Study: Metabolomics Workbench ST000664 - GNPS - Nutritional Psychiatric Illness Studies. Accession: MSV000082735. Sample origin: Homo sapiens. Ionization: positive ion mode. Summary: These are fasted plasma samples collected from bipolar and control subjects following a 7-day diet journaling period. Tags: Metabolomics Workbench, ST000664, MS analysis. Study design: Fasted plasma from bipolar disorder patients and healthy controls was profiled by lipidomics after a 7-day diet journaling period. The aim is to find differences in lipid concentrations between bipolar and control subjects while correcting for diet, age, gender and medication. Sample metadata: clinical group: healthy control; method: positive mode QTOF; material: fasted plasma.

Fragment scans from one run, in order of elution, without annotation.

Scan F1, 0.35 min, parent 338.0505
big peaks, > 50 % | 177.035,179.033
mid-size peaks, 15–50 % | 71.036,88.061
small peaks, ≤ 15 % | 73.032,232.034,285.035

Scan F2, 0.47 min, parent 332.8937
big peaks, > 50 % | 136.940,234.918
mid-size peaks, 15–50 % | 332.894

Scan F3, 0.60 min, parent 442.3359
big peaks, > 50 % | 425.307,442.337
mid-size peaks, 15–50 % | 117.091,175.133,233.179
small peaks, ≤ 15 % | 59.052,239.165,291.228,361.312,371.293,382.268,405.941,405.968,407.267,407.321

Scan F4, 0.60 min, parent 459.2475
big peaks, > 50 % | 459.252
mid-size peaks, 15–50 % | 59.065,376.931,399.107
small peaks, ≤ 15 % | 73.077,136.941,176.148,256.970,278.964,294.945,316.958,338.950,338.972,344.991,360.967,376.962,396.977,441.300

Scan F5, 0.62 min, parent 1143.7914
big peaks, > 50 % | 376.260,393.285,768.536
mid-size peaks, 15–50 % | 751.509,1143.786

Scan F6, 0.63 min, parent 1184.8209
big peaks, > 50 % | 434.311
mid-size peaks, 15–50 % | 809.562
small peaks, ≤ 15 % | 376.261

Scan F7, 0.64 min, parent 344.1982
big peaks, > 50 % | 59.063,286.142,327.081,344.198
mid-size peaks, 15–50 % | 85.030,98.986,201.054,215.022,285.207,327.005
small peaks, ≤ 15 % | 115.052,135.045,143.053,152.058,152.071,174.990,250.998,251.007,309.199,309.249,327.200,327.219

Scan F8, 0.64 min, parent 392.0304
big peaks, > 50 % | 332.052
mid-size peaks, 15–50 % | 226.062,288.053,375.260,376.259
small peaks, ≤ 15 % | 150.026,182.071,195.039,208.048,250.171,270.046,270.062,287.052,302.209,331.039,331.070,335.219

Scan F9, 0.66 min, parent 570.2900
big peaks, > 50 % | 195.036,570.286
small peaks, ≤ 15 % | 116.968

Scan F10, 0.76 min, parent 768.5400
big peaks, > 50 % | 376.259,393.285
mid-size peaks, 15–50 % | 768.537
small peaks, ≤ 15 % | 751.509

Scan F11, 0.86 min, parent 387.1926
big peaks, > 50 % | 314.122,370.188,387.196
mid-size peaks, 15–50 % | 175.017,313.119,331.124,331.137
small peaks, ≤ 15 % | 83.050,227.050,258.059,327.074,369.176

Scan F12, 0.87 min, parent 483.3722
big peaks, > 50 % | 430.335,448.350,466.365
mid-size peaks, 15–50 % | 388.329,402.345,412.348,465.334
small peaks, ≤ 15 % | 59.061,216.149,237.094,260.259,272.242,279.233,283.176,284.176,300.247,310.256,316.232,352.312,378.964,384.338,412.307,412.331,420.342,420.364,465.363

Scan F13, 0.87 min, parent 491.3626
big peaks, > 50 % | 392.254,491.358
mid-size peaks, 15–50 % | 308.192,374.245,473.369
small peaks, ≤ 15 % | 83.095,100.115,116.964,195.034,207.111,387.251,404.265,413.333,430.998,435.248,447.220

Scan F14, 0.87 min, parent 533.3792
big peaks, > 50 % | 390.978,473.222,473.282
mid-size peaks, 15–50 % | 389.323,413.032,451.221,491.123,498.376
small peaks, ≤ 15 % | 385.292,515.369

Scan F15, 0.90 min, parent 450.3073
big peaks, > 50 % | 59.063,338.031,394.096,414.332,432.340,432.362,432.876,433.141,433.169
mid-size peaks, 15–50 % | 98.981,119.082,119.095,201.127,227.121,244.999,261.001,279.108,308.190,376.288,389.979,391.157,404.364,405.155,415.281,421.241,433.197,433.219
small peaks, ≤ 15 % | 433.244

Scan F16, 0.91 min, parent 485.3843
big peaks, > 50 % | 432.354,468.371
mid-size peaks, 15–50 % | 390.344,404.359,414.328,414.353,450.367
small peaks, ≤ 15 % | 121.102,171.113,273.262,281.243,289.213,291.233,319.226,320.233,370.324,386.349,390.365,403.363,431.357,450.343,467.360,467.387,468.403

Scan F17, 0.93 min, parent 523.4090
big peaks, > 50 % | 450.152
mid-size peaks, 15–50 % | 393.082,394.088,449.148
small peaks, ≤ 15 % | 337.023,338.027,506.215,523.406

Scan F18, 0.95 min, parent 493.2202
big peaks, > 50 % | 195.037,331.138,475.371,476.300
mid-size peaks, 15–50 % | 184.075,217.028,238.992,251.051,420.227,433.155,451.165
small peaks, ≤ 15 % | 116.966,175.014,185.085,232.990,252.049,308.114,364.173,387.213,476.355

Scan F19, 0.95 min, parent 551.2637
big peaks, > 50 % | 551.265
mid-size peaks, 15–50 % | 516.403
small peaks, ≤ 15 % | 59.063,59.068,195.036,238.207,246.212,357.182,470.357,490.943,491.152,491.284,491.295,516.372,534.374

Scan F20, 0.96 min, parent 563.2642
big peaks, > 50 % | 563.262
mid-size peaks, 15–50 % | 503.304
small peaks, ≤ 15 % | 59.063,195.040,237.086,293.151,501.296,503.129,503.257,503.332,510.337,527.320

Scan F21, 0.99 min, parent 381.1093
big peaks, > 50 % | 381.108
mid-size peaks, 15–50 % | 239.005
small peaks, ≤ 15 % | 59.061,153.122,154.934,172.944,187.108,195.041,214.953,233.010,239.124,260.957,276.988,319.012,321.005,321.073,321.137,321.237,322.991,347.017,363.331

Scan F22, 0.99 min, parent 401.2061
big peaks, > 50 % | 59.063
mid-size peaks, 15–50 % | 296.955,300.153
small peaks, ≤ 15 % | 239.132,240.131,240.242,319.234,340.979

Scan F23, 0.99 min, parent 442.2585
big peaks, > 50 % | 100.112,442.259
mid-size peaks, 15–50 % | 279.225,389.306
small peaks, ≤ 15 % | 59.067,83.088,127.902,322.138,361.294,365.200,388.325,406.326,406.352,407.310,423.958,424.346,425.345,425.367

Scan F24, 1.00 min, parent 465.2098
big peaks, > 50 % | 465.211
mid-size peaks, 15–50 % | 59.063,195.033,291.216,405.339,429.324,447.347
small peaks, ≤ 15 % | 183.116,189.182,279.234,303.232,361.234,365.270,366.064,401.357,404.970,411.330,429.340,429.364,430.288,447.380,448.212

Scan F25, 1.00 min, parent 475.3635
big peaks, > 50 % | 475.363
mid-size peaks, 15–50 % | 376.260
small peaks, ≤ 15 % | 100.113,292.202,302.204,346.199,378.329,414.957,415.191,457.371,458.202

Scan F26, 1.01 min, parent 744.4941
big peaks, > 50 % | 744.490
small peaks, ≤ 15 % | 89.060,133.088,177.110,221.139,237.096,291.232,335.265,617.356,682.193,735.973,736.000

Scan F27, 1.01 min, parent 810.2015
big peaks, > 50 % | 616.174,810.211

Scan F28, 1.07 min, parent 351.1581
big peaks, > 50 % | 277.087
mid-size peaks, 15–50 % | 193.063,231.077,233.067,351.160
small peaks, ≤ 15 % | 133.027,148.911,231.098,232.975,259.070,295.117

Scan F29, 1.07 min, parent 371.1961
big peaks, > 50 % | 59.063,371.196
mid-size peaks, 15–50 % | 116.968,175.015,195.036,268.257,315.137
small peaks, ≤ 15 % | 148.888,232.988,280.091

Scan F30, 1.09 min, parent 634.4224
big peaks, > 50 % | 634.424
small peaks, ≤ 15 % | 87.042,89.056,89.065,131.073,133.088,135.080,147.072,177.113,195.036,243.161,247.210,265.146,291.243,397.250,398.234,467.371,562.836,563.374,574.220,574.263,575.366,599.343,617.440,625.909,625.924,626.411,628.649
